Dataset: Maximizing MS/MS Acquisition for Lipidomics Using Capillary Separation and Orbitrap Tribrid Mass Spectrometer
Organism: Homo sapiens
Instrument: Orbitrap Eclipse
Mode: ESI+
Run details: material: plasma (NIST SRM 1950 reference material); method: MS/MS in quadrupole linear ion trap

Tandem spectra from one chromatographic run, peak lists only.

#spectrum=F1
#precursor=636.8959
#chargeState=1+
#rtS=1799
|mz|RelativeIntensity|
|:-:|:-:|
|81.0021|93|
|123.0750|89|
|337.2940|949|
|339.3030|999|
|356.9720|87|
|384.7160|145|
|386.7900|115|
|401.0840|113|
|412.8381|85|
|428.8240|214|
|442.8420|149|
|443.7841|103|
|469.7500|87|
|470.7640|347|
|484.5781|87|
|485.0070|146|
|485.7160|96|
|512.9150|165|
|554.9450|226|
|581.1790|165|
|601.4990|920|
|620.7291|103|

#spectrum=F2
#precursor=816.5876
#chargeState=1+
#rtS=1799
|mz|RelativeIntensity|
|:-:|:-:|
|86.1180|56|
|125.1011|21|
|146.9430|27|
|184.1170|999|
|185.1030|113|
|186.0860|55|
|611.5601|25|
|633.5080|80|
|757.5550|190|

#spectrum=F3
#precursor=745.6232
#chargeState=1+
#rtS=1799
|mz|RelativeIntensity|
|:-:|:-:|
|85.9630|28|
|146.9700|23|
|184.0840|999|
|185.0520|170|
|604.5720|105|
|621.5470|81|

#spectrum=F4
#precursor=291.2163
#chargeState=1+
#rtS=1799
|mz|RelativeIntensity|
|:-:|:-:|
|56.9880|962|
|59.0080|252|
|81.0670|376|
|84.9940|394|
|89.0300|216|
|95.0280|399|
|99.0430|286|
|104.9411|370|
|107.0371|235|
|109.1300|527|
|121.1060|999|
|123.1590|550|
|151.0721|337|
|161.0010|222|
|163.0390|244|
|175.1260|209|
|179.0240|355|
|197.0271|689|
|212.8251|301|
|231.1131|398|
|245.1351|295|
|273.0730|504|

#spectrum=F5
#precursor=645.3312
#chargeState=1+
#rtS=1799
|mz|RelativeIntensity|
|:-:|:-:|
|72.9891|117|
|74.9810|83|
|80.9980|209|
|90.9340|75|
|93.0400|91|
|95.0860|71|
|147.0230|70|
|159.1450|492|
|265.1990|84|
|281.2670|88|
|289.2950|123|
|323.0011|75|
|339.0731|235|
|347.1391|102|
|405.0651|93|
|407.1220|360|
|427.6640|68|
|463.2861|169|
|481.1070|101|
|545.3190|999|
|627.3391|818|
|628.0840|68|

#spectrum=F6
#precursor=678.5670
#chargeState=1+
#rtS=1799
|mz|RelativeIntensity|
|:-:|:-:|
|81.1100|107|
|94.9341|105|
|109.0620|79|
|122.9601|77|
|134.9340|119|
|165.0470|68|
|184.0300|652|
|263.2230|136|
|339.3120|289|
|379.3130|916|
|381.2350|999|
|386.7200|176|
|407.3540|79|
|428.9881|181|
|470.8800|218|
|485.9181|69|
|512.9540|124|
|527.9350|245|
|554.8510|96|
|555.1940|97|
|601.2921|121|
|601.6000|147|

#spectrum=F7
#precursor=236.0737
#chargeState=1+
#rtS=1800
|mz|RelativeIntensity|
|:-:|:-:|
|56.9731|419|
|57.9701|131|
|59.0120|62|
|74.0570|61|
|76.9171|88|
|95.1140|447|
|102.1120|54|
|104.0721|185|
|105.1031|126|
|106.9990|42|
|108.9781|53|
|133.0730|93|
|134.9910|67|
|137.1411|32|
|140.9630|634|
|159.0050|33|
|165.0350|28|
|176.0770|29|
|179.1380|133|
|180.0910|348|
|208.1200|31|
|219.0721|999|

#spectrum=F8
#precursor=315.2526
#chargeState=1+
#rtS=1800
|mz|RelativeIntensity|
|:-:|:-:|
|54.9770|242|
|56.9491|316|
|71.0400|297|
|81.0620|290|
|82.1010|70|
|90.9910|303|
|91.9950|182|
|93.0740|125|
|95.1080|78|
|97.1200|192|
|110.9641|120|
|117.0250|73|
|121.0301|559|
|133.1491|65|
|139.1131|999|
|149.0250|333|
|150.0450|86|
|151.0700|86|
|159.0461|80|
|185.0660|244|
|203.1110|814|
|226.1470|342|

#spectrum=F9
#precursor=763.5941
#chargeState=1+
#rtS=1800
|mz|RelativeIntensity|
|:-:|:-:|
|86.0130|33|
|184.0070|999|
|185.0381|295|
|186.0210|154|
|187.1270|27|
|286.2750|51|
|639.7010|53|

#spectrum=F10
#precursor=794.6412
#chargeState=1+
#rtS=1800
|mz|RelativeIntensity|
|:-:|:-:|
|86.0540|66|
|184.0401|999|
|185.0531|156|
|264.2550|54|
|265.2880|28|
|612.5930|160|
|736.6310|105|

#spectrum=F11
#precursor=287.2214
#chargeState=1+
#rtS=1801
|mz|RelativeIntensity|
|:-:|:-:|
|54.9460|172|
|56.9370|183|
|63.0201|173|
|69.0781|744|
|72.9800|169|
|81.0010|241|
|95.1341|194|
|99.0020|999|
|111.0210|697|
|124.9030|151|
|135.0950|140|
|147.0490|248|
|156.9691|133|
|161.1630|142|
|161.9390|223|
|163.1940|140|
|177.0450|154|
|213.2020|160|
|224.8561|124|
|227.1530|140|
|245.0741|170|
|269.1230|260|

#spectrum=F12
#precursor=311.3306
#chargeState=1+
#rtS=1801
|mz|RelativeIntensity|
|:-:|:-:|
|56.9440|165|
|66.9630|42|
|69.0271|156|
|73.0060|256|
|81.0630|102|
|83.0740|129|
|85.1090|58|
|90.9861|223|
|97.0670|167|
|100.9750|40|
|109.0961|72|
|123.0920|42|
|134.9160|44|
|149.0010|49|
|221.0930|923|
|225.0010|434|
|226.9420|87|
|237.0480|41|
|239.1281|999|
|251.1730|44|
|255.0471|42|
|293.2851|49|

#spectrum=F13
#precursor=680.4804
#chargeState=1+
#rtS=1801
|mz|RelativeIntensity|
|:-:|:-:|
|110.9611|86|
|123.0300|116|
|149.0080|145|
|166.9330|86|
|221.1160|211|
|264.2971|404|
|282.2661|292|
|368.2070|86|
|496.3080|220|
|497.2110|221|
|497.6950|94|
|514.1180|105|
|552.3220|128|
|553.1721|209|
|553.5180|454|
|570.4240|591|
|608.4520|369|
|609.3730|620|
|626.6041|999|
|646.7490|170|
|664.7300|755|
|665.4620|662|

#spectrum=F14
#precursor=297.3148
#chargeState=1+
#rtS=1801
|mz|RelativeIntensity|
|:-:|:-:|
|54.9780|390|
|56.9520|470|
|68.9800|255|
|71.0791|193|
|73.0120|286|
|81.0841|248|
|83.1090|230|
|85.0181|146|
|91.0110|227|
|92.9990|148|
|95.1310|157|
|97.0570|265|
|111.0761|111|
|121.1270|232|
|122.9930|103|
|133.1130|173|
|139.1521|152|
|225.0550|388|
|226.0470|178|
|227.0240|999|
|281.1530|127|
|283.0880|215|

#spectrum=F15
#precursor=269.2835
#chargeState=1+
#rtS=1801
|mz|RelativeIntensity|
|:-:|:-:|
|54.9161|358|
|56.9731|85|
|69.0601|65|
|71.0181|33|
|81.0610|59|
|83.0410|60|
|84.9870|37|
|95.0420|36|
|97.1040|28|
|99.0061|999|
|107.0371|23|
|109.0670|22|
|111.1220|27|
|122.9770|28|
|125.1350|26|
|213.1700|28|

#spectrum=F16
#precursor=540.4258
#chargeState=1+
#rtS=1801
|mz|RelativeIntensity|
|:-:|:-:|
|81.0451|123|
|88.9180|57|
|102.0880|117|
|132.9550|87|
|176.9060|58|
|184.1500|67|
|202.2071|62|
|223.1610|74|
|283.2711|216|
|284.1530|159|
|285.0000|68|
|300.9980|109|
|301.9560|97|
|327.1891|59|
|340.1221|999|
|341.3040|66|
|348.0751|63|
|473.2690|71|
|476.9440|70|
|486.5751|70|
|487.5320|151|
|507.1890|82|

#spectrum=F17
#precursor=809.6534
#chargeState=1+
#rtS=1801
|mz|RelativeIntensity|
|:-:|:-:|
|86.0240|78|
|124.9590|22|
|146.9341|85|
|184.0840|999|
|185.1051|120|
|604.5540|72|
|625.4810|25|
|626.5991|228|
|750.5920|115|

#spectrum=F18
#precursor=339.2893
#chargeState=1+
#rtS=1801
|mz|RelativeIntensity|
|:-:|:-:|
|54.9190|385|
|57.0420|999|
|67.0350|315|
|69.0490|865|
|71.0340|400|
|81.0821|666|
|83.0791|872|
|84.0980|211|
|85.1100|254|
|95.1310|643|
|97.1070|985|
|109.0461|384|
|111.0980|456|
|121.1181|650|
|123.0890|190|
|125.1020|265|
|135.1190|485|
|247.2300|192|
|283.1451|870|
|304.2240|443|
|321.3321|262|
|322.3971|425|

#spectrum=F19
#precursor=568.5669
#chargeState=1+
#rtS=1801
|mz|RelativeIntensity|
|:-:|:-:|
|59.9530|43|
|67.0120|28|
|111.0540|23|
|123.1050|56|
|184.0351|30|
|266.0240|128|
|267.0370|25|
|274.2321|31|
|284.3330|999|
|302.3220|464|
|311.2230|78|
|368.2560|160|
|532.5480|108|
|550.5931|941|

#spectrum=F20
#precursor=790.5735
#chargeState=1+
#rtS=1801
|mz|RelativeIntensity|
|:-:|:-:|
|86.0420|46|
|184.0950|999|
|185.0080|236|
|186.0080|115|
|607.5530|35|
|649.6200|20|
|731.4911|48|

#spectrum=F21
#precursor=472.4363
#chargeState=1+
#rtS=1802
|mz|RelativeIntensity|
|:-:|:-:|
|58.8880|240|
|88.1090|275|
|95.0740|199|
|97.1311|153|
|102.0360|191|
|115.0061|154|
|135.1410|133|
|140.9540|134|
|142.0340|166|
|149.0050|401|
|158.0191|139|
|165.1651|197|
|185.1520|201|
|210.1790|208|
|213.1750|210|
|225.0750|249|
|230.7660|142|
|231.1660|999|
|283.8400|152|
|357.0130|636|
|384.9430|268|
|422.0171|166|

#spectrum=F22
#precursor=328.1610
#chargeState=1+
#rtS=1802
|mz|RelativeIntensity|
|:-:|:-:|
|56.9250|77|
|69.0520|55|
|82.9370|58|
|95.0510|60|
|95.9330|51|
|99.0490|255|
|129.0650|39|
|153.0300|105|
|153.9931|59|
|168.9521|40|
|174.0730|40|
|177.1210|41|
|199.0070|39|
|221.0880|663|
|225.0170|249|
|226.8041|42|
|230.1441|52|
|232.8670|38|
|233.9950|108|
|239.0070|999|
|243.9030|43|
|293.3440|45|

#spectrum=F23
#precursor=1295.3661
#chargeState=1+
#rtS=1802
|mz|RelativeIntensity|
|:-:|:-:|
|148.8911|144|
|168.0490|115|
|225.0840|195|
|239.2321|138|
|284.9871|491|
|286.8690|154|
|298.9190|532|
|300.9320|228|
|355.0380|821|
|356.0500|306|
|356.3930|102|
|357.0930|638|
|358.0421|121|
|359.0430|999|
|359.7340|212|
|360.1250|290|
|360.9520|541|
|361.8910|128|
|363.0831|117|
|371.1200|140|
|429.9241|176|
|430.9510|236|

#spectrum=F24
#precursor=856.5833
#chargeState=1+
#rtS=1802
|mz|RelativeIntensity|
|:-:|:-:|
|86.0251|168|
|146.8950|139|
|152.0340|24|
|183.9991|459|
|185.1621|46|
|186.0580|24|
|227.2650|32|
|298.0110|41|
|464.4680|31|
|478.2910|36|
|502.3831|51|
|505.2401|24|
|511.4090|31|
|593.7150|24|
|651.5001|94|
|672.6000|28|
|673.5690|999|
|735.5900|24|
|751.6090|38|
|753.0310|41|
|797.6460|332|
|798.2450|29|

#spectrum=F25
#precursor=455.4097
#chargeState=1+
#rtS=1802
|mz|RelativeIntensity|
|:-:|:-:|
|70.9610|220|
|82.9110|123|
|95.0641|76|
|111.0410|108|
|120.9950|62|
|129.0250|69|
|149.0170|83|
|153.0040|110|
|177.0311|62|
|185.0021|123|
|202.1130|75|
|213.1661|168|
|231.0280|999|
|269.2720|192|
|310.3021|74|
|342.9260|72|
|355.8190|91|
|377.3150|64|
|385.9640|133|
|399.1460|83|
|437.1020|121|
|453.2010|61|

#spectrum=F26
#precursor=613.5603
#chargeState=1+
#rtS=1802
|mz|RelativeIntensity|
|:-:|:-:|
|71.0110|466|
|81.0131|155|
|85.0380|399|
|96.9600|181|
|109.1200|191|
|262.1551|254|
|263.0110|195|
|264.2411|170|
|311.1590|217|
|313.3310|565|
|314.2210|525|
|338.9261|127|
|339.3921|303|
|340.4070|208|
|382.1350|173|
|396.7530|226|
|501.2780|264|
|507.8730|184|
|549.9910|194|
|557.4971|348|
|578.5690|999|
|595.5161|512|

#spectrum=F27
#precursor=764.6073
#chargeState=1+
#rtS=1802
|mz|RelativeIntensity|
|:-:|:-:|
|86.0321|111|
|109.1241|50|
|146.9980|127|
|184.0880|999|
|185.1160|270|
|186.0341|228|
|188.1120|56|
|195.0240|136|
|203.0310|64|
|262.2160|160|
|387.1210|48|
|467.3120|97|
|491.3230|62|
|493.5261|55|
|495.2740|44|
|551.4060|85|
|581.5911|77|
|607.3080|82|
|607.6420|60|
|623.4940|327|
|640.7410|153|
|705.5460|249|

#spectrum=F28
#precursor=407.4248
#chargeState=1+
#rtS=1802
|mz|RelativeIntensity|
|:-:|:-:|
|55.0350|116|
|57.0620|999|
|69.0150|231|
|71.0740|575|
|81.0501|301|
|82.9981|181|
|84.9960|258|
|88.9080|328|
|97.0780|374|
|111.1410|423|
|123.1590|206|
|127.0361|245|
|142.9490|119|
|149.1610|161|
|203.0541|159|
|210.9230|135|
|239.2221|162|
|347.3971|241|
|351.0730|131|
|351.4180|171|
|361.1930|213|
|389.3391|271|

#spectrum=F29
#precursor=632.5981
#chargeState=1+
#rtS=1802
|mz|RelativeIntensity|
|:-:|:-:|
|80.9871|289|
|83.0170|155|
|121.0470|159|
|248.0990|274|
|250.3090|838|
|252.2951|536|
|262.1841|328|
|263.0620|213|
|278.9250|190|
|282.3410|999|
|283.3381|361|
|335.1060|478|
|396.1490|189|
|424.8851|305|
|438.7280|180|
|466.7010|409|
|481.8220|186|
|523.9700|245|
|587.0831|166|
|596.5630|292|
|602.6050|204|
|614.5750|511|

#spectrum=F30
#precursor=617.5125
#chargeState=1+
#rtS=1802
|mz|RelativeIntensity|
|:-:|:-:|
|68.9791|127|
|71.0650|242|
|82.9920|155|
|84.9790|221|
|93.0500|188|
|147.1761|140|
|238.1600|202|
|250.2390|999|
|251.1950|419|
|264.2390|426|
|265.2200|192|
|268.2590|170|
|269.2910|224|
|357.7370|175|
|385.9531|185|
|427.8450|323|
|484.9300|132|
|511.8400|177|
|553.9650|204|
|561.2760|255|
|561.5980|276|
|599.6300|793|

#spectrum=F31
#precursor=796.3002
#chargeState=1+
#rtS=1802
|mz|RelativeIntensity|
|:-:|:-:|
|86.1081|56|
|146.9660|26|
|184.0780|999|
|185.0441|44|
|250.3020|117|
|264.2040|37|
|613.6260|49|
|616.6520|25|
|737.5120|102|

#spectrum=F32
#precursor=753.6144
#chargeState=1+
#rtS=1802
|mz|RelativeIntensity|
|:-:|:-:|
|86.1230|48|
|183.9991|999|
|185.0540|270|
|186.0560|105|
|570.5651|115|

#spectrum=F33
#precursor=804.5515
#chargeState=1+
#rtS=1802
|mz|RelativeIntensity|
|:-:|:-:|
|86.1191|133|
|142.0850|22|
|146.9740|206|
|184.0421|450|
|185.0830|27|
|313.3810|42|
|385.3841|23|
|489.2800|23|
|495.2961|139|
|551.3610|187|
|599.5150|82|
|607.4250|154|
|621.5510|999|
|663.5110|93|
|745.5001|358|

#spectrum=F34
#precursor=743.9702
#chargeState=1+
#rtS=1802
|mz|RelativeIntensity|
|:-:|:-:|
|184.0990|852|
|185.0690|85|
|356.8140|137|
|385.0191|106|
|399.9530|97|
|412.8651|336|
|427.6730|316|
|428.2320|99|
|455.0120|253|
|468.6880|81|
|469.8210|378|
|483.8830|137|
|496.9020|626|
|510.8671|205|
|511.9190|963|
|525.9190|131|
|538.9301|999|
|539.5121|84|
|547.9440|77|
|578.7540|121|
|620.9641|954|
|701.9430|127|

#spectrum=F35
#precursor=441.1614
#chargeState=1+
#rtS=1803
|mz|RelativeIntensity|
|:-:|:-:|
|56.9840|57|
|69.0371|61|
|80.9380|59|
|95.0540|83|
|97.0890|52|
|99.0210|999|
|102.0481|59|
|127.1211|57|
|135.0351|64|
|153.0411|68|
|159.0120|150|
|181.0211|125|
|265.1570|64|
|315.2900|98|
|328.2120|72|
|329.2671|67|
|352.0620|392|
|356.8651|51|
|370.8221|66|
|381.2891|134|
|384.2560|52|
|385.1820|194|

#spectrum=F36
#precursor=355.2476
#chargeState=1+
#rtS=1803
|mz|RelativeIntensity|
|:-:|:-:|
|56.9621|228|
|71.0650|57|
|73.0461|609|
|81.0400|42|
|84.9710|53|
|91.0240|515|
|95.0930|33|
|96.9880|46|
|109.1310|47|
|111.0500|39|
|123.0570|71|
|147.1100|44|
|149.1170|44|
|151.0891|45|
|203.0711|39|
|221.1310|52|
|231.1841|35|
|249.1720|192|
|267.0640|120|
|268.9100|171|
|277.1940|57|
|285.0000|999|

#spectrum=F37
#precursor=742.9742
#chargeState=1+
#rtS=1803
|mz|RelativeIntensity|
|:-:|:-:|
|86.0420|51|
|184.0590|999|
|185.1370|32|
|381.2870|23|
|399.9400|23|
|426.9710|24|
|452.9870|28|
|453.9510|60|
|467.7641|28|
|468.5730|27|
|469.3441|45|
|495.7860|56|
|496.0970|46|
|509.9401|27|
|510.8401|128|
|521.8881|36|
|524.8231|44|
|537.9100|200|
|570.3980|32|
|619.9850|158|
|701.1350|34|
|724.6860|32|

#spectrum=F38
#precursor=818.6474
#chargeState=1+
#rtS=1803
|mz|RelativeIntensity|
|:-:|:-:|
|86.0011|65|
|125.0330|27|
|184.0350|999|
|184.9780|47|
|186.0241|22|
|613.5790|57|
|635.5760|172|
|759.6171|213|

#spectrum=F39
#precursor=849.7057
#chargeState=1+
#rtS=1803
|mz|RelativeIntensity|
|:-:|:-:|
|71.0231|23|
|82.9810|31|
|86.1001|138|
|97.0540|29|
|125.0450|23|
|146.9470|108|
|184.1080|999|
|185.1380|69|
|644.6940|150|
|665.5960|26|
|666.6360|221|
|789.5900|47|
|790.6160|577|
|849.7150|191|

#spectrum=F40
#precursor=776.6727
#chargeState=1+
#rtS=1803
|mz|RelativeIntensity|
|:-:|:-:|
|86.1191|102|
|125.0620|22|
|146.9671|182|
|184.0661|999|
|185.0741|229|
|186.0031|73|
|315.2640|28|
|385.3520|57|
|512.0430|22|
|570.4550|24|
|571.6641|144|
|592.6180|50|
|593.5860|300|
|606.9451|22|
|652.6190|100|
|716.8911|32|
|717.5861|212|

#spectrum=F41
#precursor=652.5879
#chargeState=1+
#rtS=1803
|mz|RelativeIntensity|
|:-:|:-:|
|81.0800|66|
|95.0761|65|
|97.0530|65|
|184.1260|128|
|337.3040|767|
|355.3011|999|
|355.7941|88|
|379.1030|64|
|384.9110|97|
|399.7440|107|
|426.9881|181|
|441.9250|54|
|468.8770|325|
|483.7280|114|
|484.1120|84|
|510.9510|399|
|514.9691|97|
|525.5900|86|
|525.9540|199|
|552.8970|580|
|584.9791|92|
|617.5770|363|

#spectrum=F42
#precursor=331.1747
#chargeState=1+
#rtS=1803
|mz|RelativeIntensity|
|:-:|:-:|
|56.9830|162|
|69.0811|67|
|70.9600|67|
|80.9700|79|
|83.0630|64|
|91.0420|112|
|95.0390|113|
|97.1040|64|
|98.9630|999|
|108.1200|130|
|117.0080|70|
|121.0881|71|
|123.1600|74|
|133.0250|95|
|147.1300|75|
|149.0970|70|
|150.0251|90|
|175.0230|97|
|176.9840|152|
|228.9250|720|
|270.9720|427|
|313.2670|196|

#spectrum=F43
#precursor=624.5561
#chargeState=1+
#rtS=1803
|mz|RelativeIntensity|
|:-:|:-:|
|73.0271|117|
|91.1061|67|
|111.0830|39|
|149.0720|265|
|167.0361|180|
|221.0820|706|
|223.0470|43|
|225.0550|811|
|227.1710|127|
|238.2730|73|
|238.9790|999|
|281.0360|130|
|295.0830|754|
|299.0310|459|
|313.1300|179|
|325.3250|89|
|327.2300|127|
|339.2380|187|
|355.0741|73|
|359.0330|44|
|369.1671|258|
|589.5920|258|

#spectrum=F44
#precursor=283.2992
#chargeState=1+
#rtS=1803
|mz|RelativeIntensity|
|:-:|:-:|
|54.9420|112|
|57.0191|52|
|68.9630|32|
|71.0261|23|
|88.0431|372|
|95.1260|22|
|142.0670|999|

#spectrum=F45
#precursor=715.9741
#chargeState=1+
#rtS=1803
|mz|RelativeIntensity|
|:-:|:-:|
|184.1450|999|
|359.0630|179|
|384.8470|133|
|386.7640|646|
|400.7120|338|
|401.3711|155|
|402.6740|165|
|428.8210|742|
|443.9450|364|
|470.8360|407|
|485.8450|383|
|495.9040|138|
|512.9600|871|
|516.9650|269|
|523.8331|309|
|544.7531|125|
|565.9190|259|
|580.8071|405|
|581.1720|163|
|593.9930|350|
|594.4680|146|
|607.9630|199|

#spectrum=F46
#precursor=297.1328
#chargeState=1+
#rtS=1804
|mz|RelativeIntensity|
|:-:|:-:|
|54.9400|273|
|56.9740|406|
|68.9930|256|
|71.0530|205|
|73.0250|246|
|83.0230|183|
|85.0611|135|
|91.0360|254|
|95.0190|158|
|97.1050|192|
|109.0721|104|
|111.1140|164|
|121.1531|109|
|133.0710|122|
|225.0370|277|
|226.0490|200|
|226.9780|999|
|228.7920|121|
|229.1500|101|
|279.1080|117|
|281.1901|112|
|283.0810|231|

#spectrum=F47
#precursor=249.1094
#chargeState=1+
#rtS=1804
|mz|RelativeIntensity|
|:-:|:-:|
|54.9210|133|
|56.9251|588|
|58.9070|229|
|68.9440|167|
|107.0521|182|
|109.0611|188|
|119.0931|148|
|121.1190|193|
|123.0510|175|
|133.0350|305|
|135.0051|187|
|137.1001|136|
|147.1480|243|
|149.0301|252|
|161.1351|999|
|163.0600|145|
|170.9880|141|
|174.9750|161|
|188.9670|276|
|193.0800|832|
|203.1610|170|
|231.1890|318|

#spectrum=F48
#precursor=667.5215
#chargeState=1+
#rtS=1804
|mz|RelativeIntensity|
|:-:|:-:|
|68.9940|28|
|71.0521|36|
|81.0080|32|
|97.0890|47|
|264.2610|85|
|265.2890|133|
|282.1030|60|
|283.2670|111|
|300.1160|104|
|300.9301|33|
|301.3180|88|
|318.1671|59|
|319.1690|25|
|443.2641|25|
|471.3300|30|
|499.3791|116|
|543.5610|72|
|555.4070|999|
|611.4891|915|
|612.1950|33|
|631.7460|151|
|649.6570|838|

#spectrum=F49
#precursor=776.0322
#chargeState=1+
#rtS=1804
|mz|RelativeIntensity|
|:-:|:-:|
|183.9180|77|
|185.1590|101|
|250.1810|999|
|264.0430|78|
|301.1530|98|
|359.9491|77|
|386.8151|90|
|428.8931|99|
|429.9680|123|
|440.7621|97|
|486.8860|180|
|513.9140|202|
|517.7750|151|
|518.6141|107|
|525.8600|82|
|528.8010|160|
|544.8450|177|
|545.7241|210|
|555.9740|151|
|581.8680|182|
|718.9420|106|
|753.3710|76|

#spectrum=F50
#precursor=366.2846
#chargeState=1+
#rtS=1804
|mz|RelativeIntensity|
|:-:|:-:|
|56.9071|999|
|58.9530|590|
|68.9891|519|
|71.0280|222|
|83.0420|219|
|88.0490|397|
|97.0660|685|
|99.0420|230|
|101.0550|611|
|109.1181|299|
|115.0600|270|
|117.0321|193|
|125.0540|454|
|137.0430|254|
|139.0961|193|
|141.9990|176|
|157.0931|586|
|176.9610|211|
|178.1300|238|
|284.2770|264|
|331.2620|392|
|349.2050|260|

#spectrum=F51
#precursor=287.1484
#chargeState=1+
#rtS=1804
|mz|RelativeIntensity|
|:-:|:-:|
|55.0131|296|
|56.9860|220|
|63.0460|123|
|68.9631|593|
|72.9810|142|
|81.0190|131|
|83.0540|230|
|95.0100|144|
|99.0870|999|
|111.0930|617|
|121.1031|185|
|122.9750|137|
|125.1150|216|
|135.1031|243|
|158.9950|157|
|161.0260|196|
|161.9370|145|
|162.9211|118|
|171.0321|129|
|227.1600|194|
|269.0070|339|
|271.0090|131|

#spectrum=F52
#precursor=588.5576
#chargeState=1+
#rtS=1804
|mz|RelativeIntensity|
|:-:|:-:|
|70.9910|60|
|80.9910|42|
|83.0711|52|
|111.1451|54|
|135.1780|55|
|139.0451|37|
|225.1170|114|
|236.2111|94|
|243.2501|50|
|250.1960|243|
|254.1090|46|
|261.9030|69|
|262.2330|999|
|262.7720|43|
|272.2831|140|
|299.2900|507|
|346.3091|468|
|356.7390|121|
|398.7960|58|
|553.6270|43|
|570.0530|46|
|570.5980|327|

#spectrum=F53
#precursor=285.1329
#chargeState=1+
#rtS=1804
|mz|RelativeIntensity|
|:-:|:-:|
|54.9321|452|
|56.9310|802|
|62.9270|320|
|69.0390|296|
|71.0791|225|
|85.0730|333|
|88.0030|410|
|88.9870|389|
|95.1010|491|
|99.0530|999|
|109.0450|241|
|125.0251|268|
|141.9940|656|
|143.0200|582|
|144.1060|852|
|145.1261|273|
|159.9160|227|
|160.9111|202|
|187.1400|232|
|197.2340|180|
|267.0981|259|
|269.0020|671|

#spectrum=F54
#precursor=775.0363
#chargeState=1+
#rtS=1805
|mz|RelativeIntensity|
|:-:|:-:|
|86.0830|52|
|184.0980|999|
|185.0441|70|
|314.3130|279|
|315.2940|395|
|425.7930|34|
|467.8430|26|
|482.8570|21|
|509.7100|21|
|510.1150|35|
|541.8530|26|
|592.6411|24|
|604.9410|21|
|715.0071|36|

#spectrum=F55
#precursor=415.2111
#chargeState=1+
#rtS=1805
|mz|RelativeIntensity|
|:-:|:-:|
|56.9481|22|
|74.0250|23|
|85.0011|37|
|91.0620|36|
|110.9920|23|
|119.0910|999|
|120.0970|506|
|151.0161|48|
|202.1200|41|
|344.8820|21|
|345.2071|29|
|345.9690|42|

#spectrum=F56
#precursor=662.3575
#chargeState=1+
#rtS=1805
|mz|RelativeIntensity|
|:-:|:-:|
|73.0810|56|
|73.9981|127|
|93.0280|71|
|159.0160|151|
|189.1560|36|
|262.2300|114|
|271.3040|51|
|339.2830|329|
|389.2080|48|
|405.0600|71|
|405.4320|36|
|407.1670|122|
|463.0390|38|
|495.9510|59|
|537.9490|50|
|545.3051|260|
|549.1801|47|
|561.2510|114|
|626.8550|50|
|627.3641|999|
|644.5150|43|
|645.3840|255|

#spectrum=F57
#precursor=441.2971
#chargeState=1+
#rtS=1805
|mz|RelativeIntensity|
|:-:|:-:|
|56.9840|70|
|69.0211|42|
|71.0311|42|
|81.0731|38|
|82.9700|77|
|99.0260|999|
|109.0940|75|
|111.0880|52|
|121.0650|41|
|135.0200|52|
|153.1100|45|
|159.0600|90|
|181.1510|96|
|199.0041|42|
|203.0470|45|
|265.2640|37|
|315.0860|85|
|328.9561|71|
|341.2160|36|
|352.0590|387|
|381.3160|204|
|385.2401|174|

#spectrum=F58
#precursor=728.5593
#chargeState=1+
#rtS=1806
|mz|RelativeIntensity|
|:-:|:-:|
|85.9950|37|
|95.0340|28|
|109.0790|24|
|135.0301|27|
|184.0000|999|
|185.0920|107|
|294.2800|22|
|313.2250|120|
|339.3221|235|
|364.3231|37|
|367.2860|274|
|392.3080|66|
|418.3871|21|
|589.4880|26|

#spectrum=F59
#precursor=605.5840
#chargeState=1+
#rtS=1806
|mz|RelativeIntensity|
|:-:|:-:|
|69.0200|23|
|71.0770|30|
|81.0321|36|
|83.0581|32|
|85.0751|29|
|95.1271|55|
|97.0540|23|
|109.1121|38|
|121.1241|26|
|135.0550|22|
|225.2520|45|
|254.2800|22|
|299.3130|913|
|300.2811|27|
|346.3130|999|
|570.6300|764|

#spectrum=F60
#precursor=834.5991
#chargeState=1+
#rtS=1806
|mz|RelativeIntensity|
|:-:|:-:|
|86.0561|67|
|125.0000|22|
|146.9691|41|
|184.1021|999|
|629.6360|31|
|651.5480|203|
|775.6151|108|
